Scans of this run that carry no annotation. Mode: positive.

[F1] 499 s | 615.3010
      m/e       int
 172.0944         5
 173.1316         8
 431.2195         5
 470.2153         5
 472.2451        42
 473.2485         8
 474.2492        10
 515.2491         6
 516.2320        16
 517.2368         7
 518.2277         6
 612.3994         6
 615.2988       100

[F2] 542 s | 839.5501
      m/e       int
 301.2065         7
 370.1732        37
 371.1732         7
 406.2871         6
 415.1911         4
 456.2433        12
 457.2475         7
 588.4344         4
 837.5254         5
 839.5511       100

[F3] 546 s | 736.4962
      m/e       int
 200.1653        14
 201.1649         6
 715.5098        10
 717.5086         6
 732.5478         6
 733.5581         5
 734.5141         5
 736.4971       100

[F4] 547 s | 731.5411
      m/e       int
 156.1361         7
 195.1145         3
 200.1639       100
 201.1684        11
 202.1678         5
 714.5106        15
 715.5172         6
 716.5249         3
 728.4218         3
 729.5547         4
 731.5391        42

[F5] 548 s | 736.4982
      m/e       int
 200.1653         7
 201.1662         4
 202.1687         2
 317.1946         2
 715.5258         4
 716.5198         3
 732.5417         6
 733.5472         2
 736.4971       100

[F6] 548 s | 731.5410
      m/e       int
 144.1035         5
 156.1373         4
 199.1125         2
 200.1646       100
 201.1682        13
 211.1335         3
 233.1914         3
 234.1810         2
 714.5123        12
 715.5190         5
 716.5226         3
 729.4163         2
 731.5428        22

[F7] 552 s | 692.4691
      m/e       int
 201.1667         4
 202.1729         3
 672.4843         5
 689.5167         5
 692.4682       100

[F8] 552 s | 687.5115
      m/e       int
 135.0806         5
 200.1632       100
 201.1683        19
 392.2954         8
 670.4873        35
 671.4865        19
 672.4834         6
 687.5129        31

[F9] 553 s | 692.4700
      m/e       int
 200.1641         5
 201.1655         3
 271.1411         2
 692.4700       100

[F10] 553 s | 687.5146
      m/e       int
 156.1382         9
 200.1642       100
 201.1685        12
 202.1713         3
 233.1917         4
 670.4862        32
 671.4951         7
 672.5054         5
 687.5107        23

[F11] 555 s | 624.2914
      m/e       int
 455.9885        25
 459.2121        23
 477.9969        17
 499.2070        16
 504.2390        16
 540.0062        16
 545.2585        90
 546.2605        40
 563.2546        17
 573.2448        34
 574.2518        17
 605.2697        22
 622.0289        92
 624.2874       100

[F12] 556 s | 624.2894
      m/e       int
 472.2245        17
 477.2325        17
 485.2289        18
 535.2640        15
 540.0076        15
 545.2557        91
 546.2561        40
 564.2648        15
 573.2495        52
 574.2508        19
 605.2784        34
 606.2744        26
 622.0288        41
 624.2885       100

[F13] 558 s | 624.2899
      m/e       int
 172.0804        19
 200.1634       100
 413.9865        20
 459.2299        22
 486.2101        25
 503.2627        19
 545.2550        84
 546.2582        61
 573.2504        31
 574.2435        44
 605.2726        44
 621.3560        21
 622.0287        76
 624.2872        76

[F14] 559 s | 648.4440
      m/e       int
 200.1635         3
 201.1671         3
 202.1699         1
 222.1429         1
 241.1262         1
 266.1689         1
 267.1772         1
 299.1685         1
 326.1881         1
 447.2719         2
 475.3003         1
 627.4583         1
 645.3336         2
 648.4446       100

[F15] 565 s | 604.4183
      m/e       int
 168.0584         2
 182.0791         4
 255.1404         3
 266.1729         4
 285.1537         5
 405.2744         3
 532.3216         3
 604.4178       100

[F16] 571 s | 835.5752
      m/e       int
 160.0773         7
 216.1417       100
 217.1447        21
 835.5776        11

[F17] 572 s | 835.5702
      m/e       int
 216.1414       100
 217.1450        23
 835.5695        26

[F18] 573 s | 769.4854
      m/e       int
 157.0960         6
 233.1538        13
 234.1537         5
 235.1655         6
 277.1765         9
 699.4432         3
 766.5300         7
 767.4285         6
 767.5164         4
 769.4835       100

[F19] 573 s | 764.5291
      m/e       int
 233.1532       100
 234.1554        17
 235.1557         2
 277.1797        20
 278.1857         5
 764.5274        27

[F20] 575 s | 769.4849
      m/e       int
 233.1503        13
 234.1591        10
 277.1789         7
 767.5436        10
 769.4844       100

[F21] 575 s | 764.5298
      m/e       int
 233.1527       100
 234.1576        20
 235.1522         9
 277.1783        19
 278.1906         5
 761.4512         4
 762.5159         4
 764.5272        34

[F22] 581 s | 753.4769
      m/e       int
 216.1400        21
 217.1465        12
 218.1359        20
 219.1410         5
 233.1863         5
 537.3363        39
 538.3383         6
 540.3409         5
 563.3521        36
 564.3591        13
 565.3590         4
 750.5341         7
 751.4374         4
 753.4766       100

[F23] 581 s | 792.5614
      m/e       int
 147.0815         7
 163.1106        27
 216.1423        18
 217.1399         8
 219.1740        99
 220.1768        23
 233.1903        17
 249.1489        23
 250.1420        10
 275.2361         8
 281.1333        10
 305.2112        13
 790.5102        18
 792.5594       100

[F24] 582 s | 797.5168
      m/e       int
 163.1133         4
 165.0923         3
 219.1771        12
 220.1754        11
 249.1461         6
 251.1568         4
 305.2115         3
 313.2704         6
 347.2224         4
 793.5618        18
 794.4208         3
 794.5645         6
 795.5674         4
 797.5142       100

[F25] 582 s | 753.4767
      m/e       int
 175.1317         7
 216.1402        48
 217.1436        25
 218.1390        27
 239.1517         7
 535.3091         6
 537.3398        71
 538.3412        26
 539.3596        10
 563.3539        38
 564.3621        24
 749.5251         8
 750.5203         9
 753.4746       100

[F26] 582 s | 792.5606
      m/e       int
 163.1106        17
 165.0868         7
 193.0847        10
 216.1404        13
 219.1733       100
 220.1753        23
 231.1385         8
 233.1893        13
 249.1480        34
 250.1516        14
 277.2174         8
 305.2119        16
 790.5156         7
 792.5599        69

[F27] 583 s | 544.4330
      m/e       int
 109.1007        10
 284.1778         5
 460.2169         8
 544.4319       100

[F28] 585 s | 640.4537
      m/e       int
 140.0656        11
 364.2447        86
 365.2504        19
 366.2501         8
 413.2600         8
 535.2667         7
 545.2612         9
 546.2535        14
 563.2645         7
 564.2657        11
 637.3058        37
 637.4247         7
 638.3047        21
 640.4539       100

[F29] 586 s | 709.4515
      m/e       int
 197.0368         7
 216.1417        11
 217.1435         6
 218.1373        13
 219.1416         7
 438.2443         5
 439.2216         7
 493.3110        76
 494.3195        21
 495.3251         7
 519.3290        65
 520.3310        13
 705.5124         9
 709.4499       100

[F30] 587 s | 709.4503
      m/e       int
 197.0334        22
 216.1412        17
 217.1432        31
 218.1405        19
 219.1416        25
 402.2234        10
 493.3114        87
 493.4309         9
 494.3178        22
 519.3270        45
 520.3304        20
 521.3322        12
 648.4520        18
 709.4485       100

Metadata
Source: Cyanobacteria
Mass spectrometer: maXis
Dataset: Cyanobacteria Plate 32 33 34
